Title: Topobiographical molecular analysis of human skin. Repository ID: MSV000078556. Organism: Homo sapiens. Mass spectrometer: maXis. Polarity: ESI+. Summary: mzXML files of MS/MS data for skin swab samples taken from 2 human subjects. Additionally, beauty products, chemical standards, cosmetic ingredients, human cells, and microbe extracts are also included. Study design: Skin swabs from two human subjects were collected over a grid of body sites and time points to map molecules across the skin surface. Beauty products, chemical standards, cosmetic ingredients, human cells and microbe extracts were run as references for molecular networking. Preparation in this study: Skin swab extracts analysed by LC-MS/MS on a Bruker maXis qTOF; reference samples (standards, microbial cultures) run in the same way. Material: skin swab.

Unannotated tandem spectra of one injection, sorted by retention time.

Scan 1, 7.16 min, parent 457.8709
DOMINANT	449.310 446.834 449.812 447.334
MAJOR	133.086 447.834 455.851 455.346 351.200 221.139

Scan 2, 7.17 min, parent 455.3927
DOMINANT	446.831 449.310
MAJOR	447.334 449.810 447.836 340.210 351.196
MINOR	133.084 438.321 348.722

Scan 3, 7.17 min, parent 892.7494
DOMINANT	875.626 133.086 876.633
MAJOR	309.186 221.141 177.109 324.007 579.273 89.056 205.141

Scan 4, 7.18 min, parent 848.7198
DOMINANT	831.602 832.610
MAJOR	285.276 265.163 133.087 177.114 833.619 396.215 606.791
MINOR	131.066

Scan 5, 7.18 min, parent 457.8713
DOMINANT	449.309
MAJOR	447.333 449.813 446.832 351.194 455.846 450.309 340.219 455.342 447.833

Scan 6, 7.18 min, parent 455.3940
DOMINANT	446.829 449.312 447.333
MAJOR	449.812 447.836 348.723 351.201
MINOR	177.113 351.706 424.820

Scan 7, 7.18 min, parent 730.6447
DOMINANT	115.111 231.197 173.154 289.237 714.535
MAJOR	291.198 215.128 309.693 397.237 313.282

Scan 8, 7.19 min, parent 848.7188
DOMINANT	831.604 832.602
MAJOR	177.110 133.087 221.137 265.163 285.286 833.621 373.326 397.251

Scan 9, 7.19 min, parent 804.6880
DOMINANT	787.576
MAJOR	177.114 789.573 133.084 788.584 285.279 329.306 117.088 219.127 265.165

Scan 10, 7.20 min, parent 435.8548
DOMINANT	427.297
MAJOR	424.820 427.800 425.813 425.319 428.301 318.198 433.833
MINOR	329.194 285.275

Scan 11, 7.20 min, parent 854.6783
DOMINANT	850.629
MAJOR	833.598 852.585 852.451 307.258 777.012 852.631 590.437 852.782 289.086

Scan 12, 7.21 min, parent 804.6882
DOMINANT	787.579
MAJOR	788.579 133.085 329.302 177.114 221.136 285.278
MINOR	789.578 265.163 523.423

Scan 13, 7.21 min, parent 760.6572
DOMINANT	743.550 744.553
MAJOR	265.161 329.301 285.277 177.111 523.866 337.105 461.387 221.134

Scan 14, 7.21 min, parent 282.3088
DOMINANT	265.256 247.240 149.130
MAJOR	170.154 156.140 121.102 248.249 97.101 226.217 181.160

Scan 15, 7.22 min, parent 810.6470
DOMINANT	806.619 807.619
MAJOR	402.106 652.933 329.308 453.341 155.075 201.105 233.168 331.226

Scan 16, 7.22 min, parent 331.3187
DOMINANT	149.060
MAJOR	105.033 150.064
MINOR	106.038 239.234 155.187 109.104 209.071 144.065 279.200

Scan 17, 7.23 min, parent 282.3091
DOMINANT	265.253 247.244 125.095 135.116 139.146 137.134
MAJOR	177.163 121.101 170.156 139.113

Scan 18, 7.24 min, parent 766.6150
DOMINANT	762.595 763.586
MAJOR	752.393 365.123 108.092 584.279 580.379 465.211 763.130 696.687

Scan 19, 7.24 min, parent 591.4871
DOMINANT	411.362
MAJOR	412.365
MINOR	429.372 589.458 413.362 133.063 107.050 201.133 133.104 251.129

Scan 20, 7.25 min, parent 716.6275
DOMINANT	699.525
MAJOR	700.524 177.112 133.087 285.280 329.306
MINOR	265.162 701.528 503.304 309.188

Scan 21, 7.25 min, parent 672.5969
DOMINANT	655.497
MAJOR	285.278 656.507 133.085
MINOR	343.146 329.306 459.281 134.089 177.110 221.136

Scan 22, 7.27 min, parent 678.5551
DOMINANT	365.136
MAJOR	337.106 366.140
MINOR	338.106 675.542 367.140
TRACE	659.503 339.105 676.443 674.520

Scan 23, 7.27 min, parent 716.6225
DOMINANT	699.526 337.101 137.111 700.534
MAJOR	105.037 105.071 497.570 507.741 111.077 135.116

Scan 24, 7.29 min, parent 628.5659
DOMINANT	611.472
MAJOR	612.475 133.087 285.281 415.254 177.112
MINOR	329.304 221.139 613.484 265.165

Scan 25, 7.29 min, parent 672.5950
DOMINANT	655.497
MAJOR	656.503 133.086 163.075 329.305 177.111 285.278
MINOR	221.136 265.169 105.033

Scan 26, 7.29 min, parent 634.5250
DOMINANT	631.511 337.103
MAJOR	631.423 408.699 206.997 414.289 432.426 615.510 143.124 155.107

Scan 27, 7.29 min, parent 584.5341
DOMINANT	567.447
MAJOR	568.448 371.227 285.279 177.109 133.085
MINOR	221.142 329.305 570.450 239.144

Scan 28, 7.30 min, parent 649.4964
DOMINANT	337.106
MAJOR	338.107
MINOR	339.110 366.137
TRACE	239.147 353.251 249.141 337.160 647.427 311.287

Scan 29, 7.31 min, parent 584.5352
DOMINANT	567.447
MAJOR	568.451 177.112 285.278 133.087
MINOR	371.228 329.305 221.139 286.282 569.451

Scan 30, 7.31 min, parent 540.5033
DOMINANT	523.419
MAJOR	524.424 327.201 133.086 525.419
MINOR	177.111 285.278 329.306 265.166 239.150

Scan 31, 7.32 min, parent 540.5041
DOMINANT	523.419
MAJOR	524.425 327.201
MINOR	285.279 133.085 329.308 177.113 221.137 525.426 241.253

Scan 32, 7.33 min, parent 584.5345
DOMINANT	567.448
MAJOR	568.450 371.230 133.086
MINOR	177.113 569.454 285.281 329.307 353.219 372.233

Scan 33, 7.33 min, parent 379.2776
DOMINANT	250.086 232.075
MAJOR	251.090 204.080
MINOR	203.073 205.084 105.032 233.079 176.062 202.061

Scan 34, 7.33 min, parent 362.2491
DOMINANT	163.075
MAJOR	105.033 250.085 232.075 164.079
MINOR	203.074 251.089 204.081 106.037 233.082

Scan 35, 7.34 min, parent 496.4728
DOMINANT	479.395
MAJOR	480.399 283.174
MINOR	285.279 133.086 177.112 221.140 284.180 481.397
TRACE	329.306

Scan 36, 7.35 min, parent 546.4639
DOMINANT	337.104 233.077 338.105
MAJOR	509.504 199.133 150.978 334.163 455.308 171.096 543.449

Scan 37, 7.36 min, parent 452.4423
DOMINANT	435.369
MAJOR	239.149 436.371 133.086
MINOR	285.280 177.111 437.372 240.150
TRACE	391.352 347.314

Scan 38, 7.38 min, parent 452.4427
DOMINANT	435.369
MAJOR	239.151 436.371 133.086
MINOR	437.373 285.279 221.141 347.315 151.095 197.228

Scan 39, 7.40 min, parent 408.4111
DOMINANT	391.339
MAJOR	195.123 133.086 392.345
MINOR	285.280 177.112 196.126 329.312 164.851 347.313

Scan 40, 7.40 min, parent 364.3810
DOMINANT	347.317 151.096
MAJOR	133.085 285.278 164.082
MINOR	348.318 127.146 134.090 283.137 145.028

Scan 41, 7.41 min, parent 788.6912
DOMINANT	231.195 289.234 271.196 173.155 771.583 166.850 232.198 786.389 134.104 348.117

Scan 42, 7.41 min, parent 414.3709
DOMINANT	379.284 131.091 207.012 350.807 411.304 412.304 95.086 151.071 322.170 412.208

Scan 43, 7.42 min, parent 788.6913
DOMINANT	173.155 231.197
MAJOR	772.585 771.580 405.317 289.236 772.640 99.080 367.715 266.170

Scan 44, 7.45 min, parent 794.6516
DOMINANT	791.638 365.141 552.371 181.089 127.113 111.079 537.344
MAJOR	184.077 289.851 478.341

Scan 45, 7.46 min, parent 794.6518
DOMINANT	481.283
MAJOR	791.620 337.101 679.472 355.294 482.295 395.227 737.369 405.338 413.032

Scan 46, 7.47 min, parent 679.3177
DOMINANT	365.137 337.106
MAJOR	366.140 338.109
MINOR	367.140
TRACE	339.115 415.237 243.103 174.111 251.037

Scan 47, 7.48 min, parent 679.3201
DOMINANT	365.136
MAJOR	337.106 366.139
MINOR	338.108 367.142
TRACE	677.451 411.361 428.311 563.547 367.209

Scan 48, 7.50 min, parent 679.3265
DOMINANT	365.136 337.106
MAJOR	366.140
MINOR	338.112 367.143
TRACE	340.117 339.112 612.161 282.846 140.070

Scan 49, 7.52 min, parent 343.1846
DOMINANT	163.076
MAJOR	105.032
MINOR	164.080 106.035 310.674 221.147 144.003 163.992 164.048 244.935

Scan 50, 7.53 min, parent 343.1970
DOMINANT	163.075
MAJOR	105.034
MINOR	164.079 341.299 327.294 111.077 291.200
TRACE	278.059 341.193 341.251

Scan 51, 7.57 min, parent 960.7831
DOMINANT	309.278
MAJOR	310.279 943.647
MINOR	123.115 177.112 308.155 389.242 236.156 519.352 870.541

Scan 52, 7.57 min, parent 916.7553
DOMINANT	309.280
MAJOR	789.989 565.964 677.970 319.934 248.921 310.284 454.943
MINOR	247.936 250.910

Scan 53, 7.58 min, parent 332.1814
DOMINANT	149.060
MAJOR	105.032 150.065
MINOR	292.177 174.134 154.007 121.100 151.068 215.023 284.688

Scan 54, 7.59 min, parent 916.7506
DOMINANT	309.277 677.977
MAJOR	310.282 790.002 545.949 321.933 899.625 789.989 565.964 250.909

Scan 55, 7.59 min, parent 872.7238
DOMINANT	309.279
MAJOR	337.100 248.150 827.845 108.082 248.040 855.588
MINOR	279.200 121.101 122.102

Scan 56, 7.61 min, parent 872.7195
DOMINANT	309.279
MAJOR	310.281 855.594
MINOR	133.084 856.603 278.855 137.065 99.044 131.089 354.307

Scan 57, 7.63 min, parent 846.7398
DOMINANT	231.195 337.105 173.153 829.634
MAJOR	115.113 405.329 174.155 463.367 289.239 331.209

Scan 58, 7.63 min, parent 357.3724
DOMINANT	163.077
MAJOR	105.034 355.280
MINOR	331.217 164.081 185.152 303.302 237.225 215.186 332.307

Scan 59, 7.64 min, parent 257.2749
DOMINANT	163.073 145.120
MAJOR	103.074 125.097 187.162 201.185 117.090 195.141 96.091 129.088

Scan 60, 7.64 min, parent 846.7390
DOMINANT	173.153 231.193
MAJOR	829.634 233.175 830.630 174.157 289.236 844.076 505.326 576.263

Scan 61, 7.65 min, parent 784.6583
DOMINANT	309.279
MAJOR	767.547 310.283 768.550 177.109
MINOR	781.447 121.102 337.104 319.195 187.154

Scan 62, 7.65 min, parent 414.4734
DOMINANT	396.421
MAJOR	397.421
MINOR	378.411 309.273 153.094 165.096 309.228 217.104 393.340 117.092

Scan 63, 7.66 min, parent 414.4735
DOMINANT	396.420
MAJOR	397.423
MINOR	352.388 378.409 239.122 398.435 97.101 353.408 117.088 124.078

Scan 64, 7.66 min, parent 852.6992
DOMINANT	848.680 850.666 234.025 813.197
MAJOR	337.103 118.099 245.121 301.132 365.158 373.291

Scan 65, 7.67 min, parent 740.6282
DOMINANT	309.278
MAJOR	310.280 121.105 311.283
MINOR	723.526 301.159 211.073 469.238 621.446 214.155

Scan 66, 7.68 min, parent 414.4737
DOMINANT	396.420
MAJOR	397.422
MINOR	366.411 379.387 411.365 398.430 378.408
TRACE	354.328 399.425 152.099

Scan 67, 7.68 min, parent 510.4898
DOMINANT	493.410
MAJOR	494.411 283.168
MINOR	211.236 177.115 255.270 179.000 299.296 351.206 288.934

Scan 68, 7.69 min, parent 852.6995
DOMINANT	849.661 848.670 804.033 203.086 387.240 699.361 270.185 337.101 365.199 213.042

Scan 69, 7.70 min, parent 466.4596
DOMINANT	449.384 239.150
MAJOR	450.387 177.110 299.292 240.154 133.087 451.386
MINOR	211.244 155.181

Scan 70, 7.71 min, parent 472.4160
DOMINANT	453.336
MAJOR	283.241 233.077 132.946 454.352 119.090 133.100 360.221 433.333 121.106

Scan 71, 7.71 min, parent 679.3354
DOMINANT	365.136 337.104
MAJOR	366.138
MINOR	338.110 367.143

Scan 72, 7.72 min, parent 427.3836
DOMINANT	175.146 138.137 197.129 411.433 411.327 133.099 160.127 336.169 175.114 375.259

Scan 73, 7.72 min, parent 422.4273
DOMINANT	405.356
MAJOR	195.123 133.085 406.362
MINOR	177.112 407.359 107.070 337.111 377.317 351.165

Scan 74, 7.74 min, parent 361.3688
DOMINANT	163.075
MAJOR	105.034
MINOR	164.077 84.041
TRACE	106.040 151.098 133.088 342.177 91.056 211.241

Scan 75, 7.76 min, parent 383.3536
DOMINANT	341.179 172.987 176.983 149.054 365.371 105.069 159.009 270.093 331.852 358.201

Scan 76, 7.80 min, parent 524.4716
DOMINANT	522.339 315.287 480.392 285.283 521.345 479.391 522.239 184.195 283.173 131.105

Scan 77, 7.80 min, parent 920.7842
DOMINANT	677.979 789.993 321.933
MAJOR	565.963 543.958 319.931 342.922 790.995 256.968 545.955

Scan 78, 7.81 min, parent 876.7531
DOMINANT	177.113 873.568 292.694 859.633 133.090 178.113 223.168 539.410 562.717 860.651

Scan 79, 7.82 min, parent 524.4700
DOMINANT	521.347 479.405 283.173 507.422 522.596
MAJOR	127.153 135.119 175.106 289.154 455.015

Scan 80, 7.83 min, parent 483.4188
DOMINANT	227.127 480.386
MAJOR	435.366 125.096 171.102 137.130 239.235 465.400 309.165 228.131

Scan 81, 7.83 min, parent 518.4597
DOMINANT	483.369 227.127 484.370 245.138
MAJOR	313.271 314.276
MINOR	485.376 243.121 190.111 125.094

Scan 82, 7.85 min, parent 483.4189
DOMINANT	435.370 171.100 227.126 141.117
MAJOR	125.097 239.240 239.152 465.393 480.390 436.368

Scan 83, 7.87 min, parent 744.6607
DOMINANT	727.552 337.105 728.561
MAJOR	357.335 221.141 175.128 729.559 133.089 503.308 347.268

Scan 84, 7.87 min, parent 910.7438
DOMINANT	907.704 906.697 232.204 329.185
MAJOR	908.717 905.696 290.251 619.443 105.035 173.151

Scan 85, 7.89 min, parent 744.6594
DOMINANT	727.561
MAJOR	133.086 728.566 735.982 173.154 269.286 337.099 357.334 177.112 365.131

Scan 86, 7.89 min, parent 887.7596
DOMINANT	173.154 231.194
MAJOR	115.111 232.203 233.181
MINOR	289.234 407.293 117.087 143.083 290.241

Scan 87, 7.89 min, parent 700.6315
DOMINANT	683.533 684.536
MAJOR	343.148 133.084 177.110 221.143 460.281 459.279 357.345 489.414

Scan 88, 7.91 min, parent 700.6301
DOMINANT	683.528
MAJOR	684.536 313.307 133.087 163.074 265.167
MINOR	357.337 459.285 177.112 685.540

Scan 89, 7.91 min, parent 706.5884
DOMINANT	365.136
MAJOR	366.139
MINOR	702.566 704.559 367.146
TRACE	309.308 233.096 652.633 225.038 703.561

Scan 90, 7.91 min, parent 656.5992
DOMINANT	639.503 640.508
MAJOR	357.328 177.112 313.308 133.087 265.165 337.100
MINOR	233.922 445.386

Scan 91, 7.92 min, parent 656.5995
DOMINANT	639.503
MAJOR	640.505 133.087 177.112 265.163
MINOR	641.507 309.189 313.310 415.252 161.117

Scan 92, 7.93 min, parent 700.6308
DOMINANT	683.534 221.136 349.260 121.098 431.270 445.231 684.541 105.032 177.114 313.279

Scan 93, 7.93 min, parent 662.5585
DOMINANT	217.175 658.536 365.133 659.538 642.523 557.846 358.276 239.169 255.133 351.218

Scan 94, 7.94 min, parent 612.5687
DOMINANT	595.479
MAJOR	596.482 371.231 313.311 133.087 597.485 357.340
MINOR	177.112 314.318 358.333

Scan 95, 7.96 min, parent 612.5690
DOMINANT	595.479
MAJOR	596.482 133.086 177.112 371.229
MINOR	221.136 357.336 313.310 597.483 265.163

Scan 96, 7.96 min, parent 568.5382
DOMINANT	551.452
MAJOR	552.454 327.202 133.085 221.137 313.309
MINOR	357.334 269.281 177.115 225.253

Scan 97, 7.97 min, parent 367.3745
DOMINANT	365.136
MINOR	133.102
TRACE	255.209 260.245 241.196 105.068 131.083 147.117 247.239 145.102

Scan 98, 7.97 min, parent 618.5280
DOMINANT	598.479 581.447 311.206 616.951 302.928 123.114 616.571 337.107
MAJOR	255.240 141.128

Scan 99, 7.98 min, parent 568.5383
DOMINANT	551.452
MAJOR	552.455 327.201 133.086
MINOR	177.112 313.310 553.458 221.139 357.337 239.147

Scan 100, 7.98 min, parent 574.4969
DOMINANT	337.105 365.139
MAJOR	261.110 554.507 338.124 537.993 177.100 264.153 570.996 203.123
